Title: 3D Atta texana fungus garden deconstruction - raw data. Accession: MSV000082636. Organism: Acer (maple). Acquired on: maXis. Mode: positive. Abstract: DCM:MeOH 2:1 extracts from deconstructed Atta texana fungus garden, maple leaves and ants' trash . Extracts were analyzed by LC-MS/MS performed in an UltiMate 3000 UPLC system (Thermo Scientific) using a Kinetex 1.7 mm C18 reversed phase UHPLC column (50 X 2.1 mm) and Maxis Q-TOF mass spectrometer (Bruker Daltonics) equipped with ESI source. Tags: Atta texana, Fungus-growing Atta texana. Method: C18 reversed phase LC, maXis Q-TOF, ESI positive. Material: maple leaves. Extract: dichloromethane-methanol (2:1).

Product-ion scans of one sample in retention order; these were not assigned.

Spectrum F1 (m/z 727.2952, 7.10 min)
725.443=0.05 612.433=0.16 611.431=0.35 504.379=0.05 503.370=0.06 351.213=0.06 335.259=0.08 295.191=0.21 278.183=0.10 277.180=0.86 261.222=0.07 250.186=0.06 249.184=0.19 231.173=0.15 203.180=0.10 184.073=0.08 154.023=0.08 153.018=1.00 137.060=0.30 135.118=0.06 133.099=0.05 127.040=0.08

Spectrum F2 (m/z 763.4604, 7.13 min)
763.459=1.00 761.499=0.11 761.439=0.01 521.291=0.01 520.294=0.05 519.292=0.14 486.244=0.03 485.234=0.13 335.259=0.02 313.268=0.02 310.278=0.02 309.277=0.04 291.199=0.01 267.160=0.03 257.172=0.01 195.136=0.01 185.046=0.01 184.074=0.04 177.130=0.01 177.109=0.01 159.119=0.01 149.134=0.01

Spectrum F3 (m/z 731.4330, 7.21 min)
731.433=1.00 570.387=0.01 521.298=0.01 520.295=0.04 519.292=0.21 497.311=0.01 454.213=0.03 453.209=0.11 336.260=0.01 335.258=0.02 313.271=0.01 278.245=0.01 269.174=0.01 261.224=0.01 243.086=0.01 235.130=0.02 184.072=0.01 149.128=0.01 135.117=0.01 127.037=0.01 107.087=0.01

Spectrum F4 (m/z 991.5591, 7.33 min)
991.560=1.00 989.545=0.26 988.562=0.10 974.553=0.15 973.557=0.28 946.526=0.23 945.518=0.45 907.495=0.09 906.493=0.23 905.484=0.54 867.462=0.08 866.461=0.21 865.459=0.50 864.477=0.07 824.454=0.10 740.360=0.17 682.350=0.10 681.341=0.24 545.343=0.08 363.089=0.11 347.095=0.11 335.254=0.06

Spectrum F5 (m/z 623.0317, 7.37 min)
623.032=1.00 621.382=0.04 559.024=0.04 558.016=0.36 541.010=0.12 540.006=0.98 477.988=0.38 475.993=0.21 457.982=0.06 455.987=0.25 415.975=0.12 413.980=0.15 393.969=0.18 353.955=0.04 351.961=0.06 331.954=0.11 329.958=0.04 311.950=0.04 290.925=0.05 289.942=0.07 287.946=0.04 269.938=0.04

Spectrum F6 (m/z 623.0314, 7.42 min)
623.032=1.00 602.022=0.04 559.023=0.07 558.014=0.37 541.008=0.15 540.006=0.96 478.982=0.05 477.989=0.41 475.994=0.19 457.979=0.06 455.986=0.19 415.972=0.14 413.979=0.14 395.969=0.05 393.968=0.24 353.954=0.05 352.950=0.04 351.960=0.08 331.956=0.14 329.960=0.06 289.943=0.07 287.946=0.05

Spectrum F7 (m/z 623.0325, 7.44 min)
623.031=1.00 559.018=0.05 558.017=0.35 541.008=0.14 540.005=0.95 478.992=0.05 477.989=0.36 475.994=0.20 457.986=0.09 455.987=0.20 415.970=0.14 413.975=0.18 393.971=0.25 373.963=0.04 351.958=0.08 333.947=0.04 331.952=0.07 309.278=0.16 291.939=0.04 290.924=0.05 289.942=0.07 287.948=0.04

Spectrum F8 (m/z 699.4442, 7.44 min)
699.442=1.00 697.436=0.05 696.442=0.02 630.403=0.04 629.399=0.05 529.393=0.03 521.422=0.02 518.393=0.03 463.263=0.11 462.251=0.03 461.249=0.07 429.257=0.02 301.172=0.03 281.176=0.04 269.172=0.06 261.184=0.03 259.167=0.04 195.006=0.04 184.073=0.04 181.124=0.02 133.100=0.02 119.087=0.03

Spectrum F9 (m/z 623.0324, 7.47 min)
623.032=0.97 621.310=0.05 558.018=0.36 541.009=0.14 540.006=1.00 478.991=0.08 477.990=0.40 475.994=0.26 455.988=0.15 415.971=0.13 413.977=0.18 395.964=0.07 393.969=0.20 391.975=0.06 353.955=0.06 351.961=0.10 331.956=0.16 329.960=0.06 309.277=0.10 291.938=0.06 289.940=0.09 287.944=0.06

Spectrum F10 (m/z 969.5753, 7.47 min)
969.576=1.00 967.561=0.05 966.538=0.07 965.539=0.03 713.331=0.04 681.331=0.04 659.354=0.06 610.463=0.04 609.452=0.04 508.409=0.05 365.235=0.04 350.243=0.04 349.237=0.07 337.280=0.04 335.261=0.06 314.279=0.04 313.270=0.03 276.206=0.03 275.201=0.04 269.172=0.04 257.195=0.03 211.131=0.03

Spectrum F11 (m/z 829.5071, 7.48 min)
829.507=1.00 827.485=0.02 731.430=0.01 668.464=0.01 552.284=0.02 551.281=0.10 521.297=0.01 520.297=0.05 519.292=0.12 508.406=0.02 507.407=0.07 413.213=0.03 336.262=0.01 335.262=0.02 333.203=0.05 314.280=0.01 313.274=0.07 269.180=0.01 239.235=0.01 195.137=0.01 184.073=0.07 159.118=0.01

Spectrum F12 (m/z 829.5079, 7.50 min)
829.509=1.00 827.487=0.02 826.483=0.03 825.478=0.02 651.440=0.02 552.286=0.04 551.282=0.08 520.297=0.05 519.292=0.18 508.408=0.02 507.403=0.13 413.216=0.05 339.180=0.01 333.204=0.06 314.278=0.02 313.272=0.10 269.174=0.03 239.233=0.02 195.139=0.01 185.076=0.02 184.073=0.26 127.038=0.02

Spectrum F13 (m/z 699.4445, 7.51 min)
699.444=1.00 697.438=0.01 696.427=0.01 631.414=0.01 630.415=0.02 629.406=0.04 529.395=0.02 508.409=0.01 507.400=0.01 464.271=0.02 463.268=0.08 461.258=0.01 405.222=0.01 349.197=0.01 335.268=0.01 281.243=0.01 275.159=0.01 261.182=0.04 259.167=0.03 195.002=0.02 184.070=0.01 169.049=0.02

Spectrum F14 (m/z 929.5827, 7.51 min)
651.457=0.08 587.466=0.13 509.415=0.08 508.407=0.35 507.405=0.90 467.374=0.10 414.218=0.11 413.215=0.35 349.237=0.17 339.186=0.12 314.279=0.25 313.273=1.00 275.201=0.17 275.166=0.07 269.175=0.22 257.194=0.06 239.236=0.07 229.142=0.25 195.136=0.11 177.126=0.07 173.044=0.16 149.132=0.09

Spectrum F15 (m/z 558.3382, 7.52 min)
558.338=0.27 556.378=0.10 555.385=0.12 435.226=0.06 310.285=0.36 309.280=1.00 247.243=0.10 243.119=0.09 233.154=0.07 187.147=0.10 175.150=0.06 149.130=0.06 147.115=0.06 146.103=0.05 144.093=0.08 135.115=0.11 133.105=0.05 133.066=0.05 121.064=0.06 109.102=0.09 107.090=0.07 95.090=0.09

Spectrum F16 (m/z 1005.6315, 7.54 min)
1005.632=1.00 1003.587=0.02 637.302=0.01 594.274=0.04 593.272=0.10 566.360=0.01 539.237=0.01 507.407=0.01 353.298=0.01 311.278=0.01 310.282=0.05 309.279=0.15 275.199=0.01 267.163=0.01 208.115=0.01 199.096=0.02 197.114=0.01 177.112=0.01 155.073=0.01 133.085=0.01 109.104=0.01 95.049=0.01

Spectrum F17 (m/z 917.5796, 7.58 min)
917.580=1.00 593.257=0.02 540.252=0.02 539.241=0.06 505.328=0.02 504.323=0.03 459.270=0.01 444.312=0.01 313.268=0.01 311.279=0.02 310.281=0.05 309.278=0.07 283.148=0.02 209.115=0.01 195.137=0.02 185.113=0.01 184.068=0.02 177.115=0.01 173.131=0.01 163.118=0.01 149.128=0.01 127.034=0.01

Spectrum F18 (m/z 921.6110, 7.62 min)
921.611=1.00 919.592=0.01 918.690=0.01 918.579=0.05 917.578=0.05 593.274=0.01 495.297=0.01 479.298=0.01 477.293=0.01 336.312=0.01 335.268=0.01 313.271=0.01 311.282=0.02 310.283=0.05 309.279=0.08 269.174=0.01 203.143=0.01 181.124=0.01 177.111=0.02 175.182=0.01 134.088=0.01 133.082=0.01

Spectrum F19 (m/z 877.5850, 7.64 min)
877.585=1.00 875.558=0.02 875.367=0.01 874.563=0.04 873.561=0.03 691.397=0.01 595.301=0.01 393.173=0.01 329.233=0.01 313.268=0.01 311.285=0.02 310.282=0.04 309.279=0.04 294.206=0.01 277.187=0.01 265.251=0.01 232.113=0.01 161.131=0.01 133.085=0.01 123.115=0.01

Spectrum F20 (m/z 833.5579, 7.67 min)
833.554=1.00 831.515=0.98 830.508=0.77 829.504=0.66 777.469=0.07 654.479=0.04 653.473=0.15 553.287=0.05 552.281=0.05 551.283=0.12 522.302=0.04 521.300=0.09 520.291=0.10 519.290=0.12 507.406=0.03 334.211=0.04 333.203=0.10 313.275=0.04 310.283=0.04 309.280=0.09 184.071=0.12 146.984=0.03

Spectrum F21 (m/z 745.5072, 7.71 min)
745.508=1.00 743.486=0.03 742.478=0.09 741.484=0.07 644.463=0.02 612.436=0.05 604.462=0.03 603.468=0.03 365.234=0.02 310.282=0.04 309.278=0.05 295.189=0.03 291.196=0.05 278.185=0.05 277.180=0.12 249.187=0.04 203.179=0.03 185.130=0.02 184.074=0.08 147.115=0.03 137.059=0.05 95.087=0.04

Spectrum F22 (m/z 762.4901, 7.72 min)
665.438=0.06 623.478=0.04 622.471=0.12 621.471=0.31 591.452=0.07 590.450=0.21 589.445=0.56 351.214=0.09 329.247=0.04 320.222=0.08 313.272=0.04 309.278=0.04 296.191=0.06 295.191=0.36 278.181=0.15 277.179=1.00 250.188=0.04 249.184=0.18 231.172=0.08 221.189=0.03 184.073=0.10 137.059=0.17

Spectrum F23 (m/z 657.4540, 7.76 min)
657.452=1.00 655.408=0.06 643.439=0.04 562.412=0.07 561.410=0.53 496.413=0.04 323.180=0.04 321.168=0.05 313.273=0.08 241.145=0.04 233.149=0.04 193.164=0.04 193.120=0.05 179.102=0.04 173.130=0.05 169.103=0.04 167.073=0.04 161.131=0.04 147.118=0.04 137.136=0.04 120.966=0.06 95.088=0.04

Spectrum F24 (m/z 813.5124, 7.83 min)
813.509=1.00 811.501=0.03 536.295=0.05 535.286=0.13 521.295=0.02 520.299=0.03 519.292=0.13 336.264=0.01 335.256=0.02 334.240=0.01 260.208=0.01 215.176=0.01 185.077=0.01 184.072=0.17 161.095=0.01 149.131=0.01 147.120=0.01 133.106=0.01 131.085=0.01 128.040=0.01 109.101=0.01 107.085=0.01

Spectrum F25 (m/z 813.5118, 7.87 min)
813.513=1.00 811.500=0.09 536.289=0.04 535.290=0.15 520.299=0.03 519.294=0.13 504.374=0.02 503.366=0.06 336.259=0.01 335.254=0.02 334.251=0.01 333.246=0.02 291.196=0.01 259.203=0.03 243.086=0.01 231.207=0.01 185.075=0.01 184.074=0.30 159.114=0.01 149.134=0.01 145.047=0.01 109.102=0.02

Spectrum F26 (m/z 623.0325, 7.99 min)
623.032=0.96 558.018=0.26 541.010=0.15 540.006=1.00 494.000=0.05 478.992=0.05 477.989=0.43 475.995=0.25 457.981=0.06 455.988=0.18 415.971=0.12 413.976=0.17 393.971=0.25 353.956=0.06 351.964=0.08 333.951=0.05 331.953=0.12 329.957=0.05 289.942=0.07 274.933=0.05 245.937=0.05 125.992=0.07

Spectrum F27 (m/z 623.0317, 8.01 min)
623.031=0.94 559.014=0.04 558.016=0.27 541.012=0.08 540.006=1.00 478.987=0.05 477.988=0.39 475.992=0.24 457.987=0.07 455.986=0.24 415.971=0.14 413.976=0.12 393.971=0.21 353.957=0.07 351.957=0.10 331.956=0.10 329.962=0.04 309.949=0.04 289.943=0.09 287.947=0.05 269.939=0.06 204.974=0.04

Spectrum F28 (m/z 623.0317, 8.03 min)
623.031=1.00 559.016=0.04 558.015=0.36 541.010=0.14 540.005=0.92 478.990=0.06 477.988=0.39 475.993=0.24 457.984=0.04 455.987=0.22 415.971=0.11 413.978=0.14 395.966=0.04 393.970=0.22 373.962=0.05 353.957=0.05 351.958=0.09 331.954=0.11 311.946=0.04 292.921=0.04 289.942=0.07 204.972=0.04

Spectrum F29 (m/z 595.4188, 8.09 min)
595.416=1.00 593.399=0.07 593.273=0.66 534.257=0.11 533.252=0.25 505.221=0.04 461.231=0.05 460.224=0.05 340.178=0.05 339.175=0.24 313.278=0.05 310.283=0.08 309.280=0.16 284.155=0.07 283.152=0.46 251.124=0.05 223.144=0.04 213.163=0.03 147.114=0.05 133.105=0.05 119.085=0.05 109.104=0.05

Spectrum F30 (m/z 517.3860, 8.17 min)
517.385=1.00 515.358=0.07 514.358=0.09 499.370=0.06 486.353=0.06 485.363=0.09 425.348=0.05 414.338=0.05 296.230=0.06 233.117=0.06 231.143=0.05 210.185=0.07 205.119=0.06 203.180=0.07 203.140=0.05 174.137=0.06 169.847=0.05 145.104=0.06 142.068=0.06 134.064=0.05 105.071=0.09 95.087=0.15

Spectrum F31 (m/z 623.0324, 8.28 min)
623.030=0.88 559.017=0.04 558.017=0.33 541.009=0.11 540.005=1.00 477.989=0.36 475.993=0.25 457.984=0.07 455.986=0.22 415.972=0.14 413.974=0.15 395.972=0.04 393.970=0.22 373.962=0.05 353.957=0.05 351.960=0.08 333.950=0.05 331.952=0.11 329.954=0.04 291.939=0.04 290.929=0.04 289.944=0.06

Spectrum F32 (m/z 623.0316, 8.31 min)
623.033=0.98 621.307=0.11 561.285=0.04 559.017=0.05 558.017=0.30 541.010=0.11 540.006=1.00 478.988=0.04 477.989=0.39 475.993=0.22 457.984=0.05 455.987=0.17 415.972=0.13 413.977=0.14 393.970=0.21 373.964=0.04 353.955=0.05 351.961=0.09 331.955=0.08 311.948=0.04 289.943=0.07 287.950=0.04

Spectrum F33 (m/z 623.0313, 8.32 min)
623.032=0.06 621.306=1.00 593.276=0.04 563.291=0.02 562.289=0.12 561.285=0.29 540.005=0.05 533.253=0.02 477.990=0.02 461.232=0.02 460.225=0.02

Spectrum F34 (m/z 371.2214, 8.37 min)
371.221=1.00 341.176=0.04 327.156=0.10 314.146=0.03 313.145=0.09 301.143=0.03 287.125=0.03 285.116=0.06 285.007=0.03 273.109=0.07 271.096=0.07 259.091=0.04 248.100=0.04 240.155=0.02 235.093=0.08 234.086=0.03 233.079=0.02 221.082=0.11 196.068=0.05 195.065=0.47 181.050=0.05 149.134=0.03

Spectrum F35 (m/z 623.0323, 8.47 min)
623.031=1.00 621.306=0.12 561.286=0.14 559.018=0.06 558.016=0.34 541.011=0.10 540.005=0.98 478.984=0.05 477.988=0.34 475.992=0.20 457.980=0.05 455.988=0.18 415.973=0.10 413.975=0.10 411.980=0.05 393.970=0.19 353.958=0.04 351.960=0.07 331.953=0.12 290.926=0.05 289.945=0.08 287.947=0.04

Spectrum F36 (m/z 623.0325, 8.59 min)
623.033=0.95 559.018=0.04 558.018=0.34 541.011=0.12 540.006=1.00 478.996=0.04 477.990=0.41 475.994=0.27 457.984=0.06 455.989=0.20 415.973=0.16 413.975=0.18 395.967=0.04 393.972=0.21 373.966=0.04 352.946=0.05 351.960=0.09 333.949=0.05 331.954=0.13 311.948=0.04 289.943=0.07 269.936=0.05

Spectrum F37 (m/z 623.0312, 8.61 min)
623.033=1.00 559.021=0.04 558.016=0.30 541.005=0.10 540.006=0.90 477.989=0.37 475.993=0.24 457.983=0.08 455.987=0.18 415.973=0.12 413.976=0.15 395.964=0.04 393.969=0.21 391.975=0.04 373.966=0.04 353.957=0.06 351.957=0.06 331.955=0.12 292.925=0.04 289.944=0.07 287.946=0.04 269.937=0.04

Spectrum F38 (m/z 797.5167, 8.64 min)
797.517=1.00 741.439=0.03 736.544=0.01 661.345=0.03 618.451=0.02 617.449=0.05 463.266=0.03 408.236=0.02 335.165=0.02 334.168=0.04 328.231=0.01 262.235=0.01 191.104=0.04 185.078=0.03 184.074=0.18 163.146=0.01 151.073=0.02 147.115=0.02 146.981=0.02 133.085=0.02 132.105=0.02 119.089=0.02

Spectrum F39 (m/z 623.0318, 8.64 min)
623.030=1.00 558.017=0.40 541.011=0.13 540.006=0.99 478.992=0.05 477.990=0.40 475.993=0.23 457.984=0.06 455.988=0.21 415.972=0.15 413.981=0.13 395.965=0.05 393.969=0.25 373.964=0.04 353.957=0.06 351.960=0.05 349.959=0.04 331.955=0.11 291.935=0.04 290.927=0.04 289.947=0.06 269.935=0.05

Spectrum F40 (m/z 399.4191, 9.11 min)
209.137=0.07 207.137=0.07 195.131=0.06 192.120=0.07 191.104=0.21 189.077=0.06 187.098=0.06 178.099=0.08 177.090=1.00 165.088=0.07 163.076=0.20 159.116=0.10 150.064=0.09 149.101=0.10 142.077=0.07 138.066=0.21 137.059=0.58 136.050=0.28 109.100=0.11 109.024=0.06 105.068=0.08 97.103=0.06

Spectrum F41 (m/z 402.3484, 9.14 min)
402.348=0.36 349.310=0.06 293.250=0.06 265.217=0.07 251.201=0.09 237.187=0.09 223.169=0.12 209.152=0.19 195.138=0.25 191.105=0.08 181.121=0.33 178.094=0.06 177.091=1.00 167.107=0.08 163.075=0.13 153.090=0.08 150.067=0.26 139.074=0.25 138.066=0.44 137.059=0.97 136.052=0.29 108.058=0.07

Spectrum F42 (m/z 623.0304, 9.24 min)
623.032=0.86 558.013=0.35 541.011=0.10 540.007=1.00 477.990=0.41 475.995=0.25 457.982=0.07 455.990=0.26 415.971=0.15 413.978=0.15 411.982=0.06 393.971=0.26 353.954=0.06 351.960=0.08 341.306=0.11 335.255=0.06 333.950=0.07 331.954=0.21 290.925=0.05 289.944=0.10 269.936=0.07 261.223=0.07

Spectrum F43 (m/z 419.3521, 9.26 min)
419.352=0.16 417.368=0.02 167.074=0.04 154.059=0.04 153.054=1.00 140.039=0.04 139.040=0.13 125.060=0.08 121.103=0.02 109.099=0.03

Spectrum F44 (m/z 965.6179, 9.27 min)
965.617=1.00 963.669=0.02 803.575=0.02 688.404=0.02 687.390=0.04 682.354=0.02 681.338=0.12 602.517=0.02 545.384=0.03 527.376=0.02 356.075=0.03 342.317=0.02 341.304=0.04 337.261=0.02 336.264=0.07 335.256=0.06 262.224=0.04 261.221=0.04 193.127=0.03 177.163=0.02 173.104=0.02 109.102=0.03

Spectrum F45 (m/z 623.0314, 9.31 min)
623.033=1.00 558.016=0.38 541.011=0.12 540.005=0.99 478.986=0.05 477.988=0.45 475.993=0.26 457.983=0.09 455.986=0.22 415.972=0.17 413.976=0.20 395.971=0.05 393.971=0.30 353.956=0.05 351.961=0.10 349.199=0.12 331.955=0.12 329.959=0.05 291.938=0.06 289.943=0.07 287.948=0.05 269.936=0.05

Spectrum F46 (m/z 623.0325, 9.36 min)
623.031=1.00 558.015=0.37 541.010=0.09 540.005=0.94 477.990=0.44 475.994=0.24 457.980=0.08 455.986=0.19 415.974=0.12 413.973=0.11 393.972=0.31 373.965=0.05 353.959=0.06 352.947=0.05 351.960=0.06 349.969=0.05 333.951=0.05 331.953=0.13 289.942=0.07 287.946=0.06 269.936=0.06 125.991=0.05

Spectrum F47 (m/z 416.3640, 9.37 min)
416.365=0.13 205.123=0.03 192.110=0.03 191.106=0.22 177.092=0.07 164.084=0.02 163.076=0.02 152.080=0.13 151.075=1.00 150.068=0.16 135.081=0.02 123.080=0.04

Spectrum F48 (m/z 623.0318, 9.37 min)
623.034=0.90 558.016=0.34 541.010=0.13 540.006=1.00 477.989=0.58 475.991=0.25 457.981=0.08 455.990=0.22 415.971=0.13 413.979=0.15 411.978=0.05 395.972=0.06 393.971=0.24 373.960=0.05 353.956=0.07 351.963=0.09 331.957=0.13 329.955=0.06 311.946=0.05 289.945=0.08 287.948=0.08 125.991=0.06

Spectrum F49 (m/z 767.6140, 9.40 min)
767.617=0.17 751.592=0.09 595.479=0.12 326.165=0.18 324.145=0.10 313.277=0.10 309.150=0.22 308.149=1.00 306.133=0.09 305.243=0.09 291.136=0.16 290.137=0.11 273.189=0.09 262.144=0.19 251.087=0.10 244.132=0.19 191.108=0.12 171.121=0.08 147.118=0.12 133.106=0.12 113.061=0.10 101.071=0.08

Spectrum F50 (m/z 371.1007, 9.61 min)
369.432=0.24 369.398=0.07 368.416=0.26 339.038=0.07 303.022=0.16 300.058=0.07 299.061=0.44 287.010=0.06 286.009=0.20 285.010=1.00 283.032=0.09 281.051=0.11 268.977=0.18 266.996=0.38 265.013=0.07 251.198=0.06 193.154=0.06 175.116=0.06 169.035=0.18 167.055=0.25 159.114=0.06 137.061=0.09

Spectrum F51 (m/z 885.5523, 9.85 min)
885.552=0.51 869.548=0.08 868.547=0.22 867.541=0.43 614.481=0.03 613.482=0.05 596.303=0.02 595.281=0.08 594.277=0.37 593.274=1.00 592.267=0.38 561.249=0.04 535.254=0.04 534.259=0.19 533.253=0.60 359.026=0.04

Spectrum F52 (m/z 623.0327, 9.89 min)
623.030=0.74 558.020=0.27 541.011=0.11 540.008=1.00 478.982=0.06 477.989=0.34 476.997=0.05 475.990=0.15 455.988=0.17 415.974=0.16 413.975=0.07 411.988=0.05 395.977=0.05 393.969=0.23 352.947=0.08 351.963=0.05 333.949=0.07 331.955=0.09 291.938=0.06 274.934=0.05 269.941=0.06 168.000=0.07

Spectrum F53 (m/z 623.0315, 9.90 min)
623.032=1.00 559.023=0.06 558.017=0.40 541.009=0.14 540.006=0.97 477.991=0.41 475.995=0.24 456.990=0.04 455.989=0.18 415.973=0.11 413.975=0.09 393.971=0.26 391.976=0.07 353.958=0.05 351.966=0.06 349.966=0.04 333.950=0.06 331.955=0.12 289.946=0.05 274.936=0.04 269.940=0.03 266.929=0.04

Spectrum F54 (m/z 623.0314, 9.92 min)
623.032=0.93 559.020=0.05 558.015=0.36 541.013=0.10 540.006=1.00 519.998=0.05 478.993=0.04 477.989=0.36 476.987=0.05 475.995=0.26 457.987=0.06 455.988=0.19 415.971=0.14 413.974=0.11 393.969=0.27 351.961=0.09 332.947=0.06 331.952=0.07 329.960=0.06 289.944=0.09 287.948=0.06 204.974=0.05

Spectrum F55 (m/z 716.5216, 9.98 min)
600.510=0.05 599.500=0.06 597.493=0.07 575.491=0.10 574.491=0.47 573.486=1.00 393.241=0.07 337.266=0.05 335.255=0.10 313.269=0.12 305.269=0.05 304.259=0.07 261.222=0.16 239.235=0.13 177.166=0.05 155.010=0.06 149.130=0.06 142.948=0.06 121.106=0.07 111.118=0.07 109.098=0.11 105.072=0.05

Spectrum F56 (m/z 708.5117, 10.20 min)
665.458=0.05 664.458=0.22 663.453=0.49 609.399=0.07 608.393=0.32 607.390=0.82 553.335=0.06 552.332=0.33 551.328=1.00 497.274=0.06 496.269=0.25 495.265=0.90 440.206=0.04 439.203=0.17 383.141=0.03

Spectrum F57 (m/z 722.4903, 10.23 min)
685.438=0.24 665.463=0.05 664.458=0.16 663.454=0.33 609.398=0.07 608.395=0.30 607.392=0.70 553.339=0.07 552.333=0.36 551.330=0.93 497.274=0.06 496.269=0.33 495.265=1.00 440.204=0.07 439.202=0.20 383.140=0.03

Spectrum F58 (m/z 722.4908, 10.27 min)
720.475=0.06 685.436=0.32 664.454=0.17 663.453=0.40 623.500=0.05 622.486=0.13 621.484=0.22 609.400=0.09 608.396=0.21 607.392=0.67 600.505=0.10 599.495=0.13 553.334=0.08 552.334=0.36 551.326=1.00 496.271=0.40 495.264=1.00 440.204=0.07 439.204=0.20 383.142=0.05 135.117=0.05 120.967=0.08

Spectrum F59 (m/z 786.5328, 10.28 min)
738.422=0.04 664.455=0.07 663.464=0.21 618.528=0.03 608.387=0.14 607.391=0.22 552.322=0.09 551.325=0.37 496.264=0.09 495.266=0.17 457.291=0.03 439.216=0.06 429.361=0.03 332.280=0.04 203.177=0.03 195.003=0.04 127.088=0.05 125.084=0.11 124.087=1.00 123.089=0.06 109.103=0.04 108.058=0.03

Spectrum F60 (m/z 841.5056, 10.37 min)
841.509=0.11 839.191=0.14 838.188=0.09 744.548=0.05 616.503=0.28 615.494=1.00 614.475=0.15 613.474=0.23 377.262=0.11 375.251=0.06 360.275=0.04 358.063=0.11 356.064=0.04 354.269=0.06 353.267=0.23 313.274=0.06 302.061=0.06 300.057=0.08 241.087=0.05 230.996=0.08 173.153=0.05 149.133=0.06

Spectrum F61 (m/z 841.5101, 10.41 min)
841.499=0.14 838.189=0.06 617.498=0.07 616.490=0.20 615.495=1.00 615.405=0.05 614.479=0.07 613.479=0.21 603.290=0.07 580.272=0.05 579.276=0.13 377.269=0.05 375.250=0.04 354.270=0.06 353.269=0.13 249.002=0.05 222.062=0.08 206.068=0.05 173.153=0.12 149.019=0.06 127.077=0.04 107.085=0.10

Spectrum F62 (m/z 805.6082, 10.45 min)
805.608=1.00 803.591=0.12 496.312=0.02 461.068=0.02 459.170=0.02 285.014=0.03 275.171=0.03 175.106=0.03 148.119=0.02 136.084=0.03

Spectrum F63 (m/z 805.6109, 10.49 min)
805.617=1.00 803.599=0.07 803.433=0.03 802.595=0.04 801.573=0.04 573.487=0.05 418.368=0.03 227.182=0.03 201.171=0.04 163.048=0.03 146.980=0.03 142.083=0.04 132.101=0.04 130.162=0.03 125.091=0.03 125.058=0.03 123.120=0.06 111.117=0.03 95.088=0.05
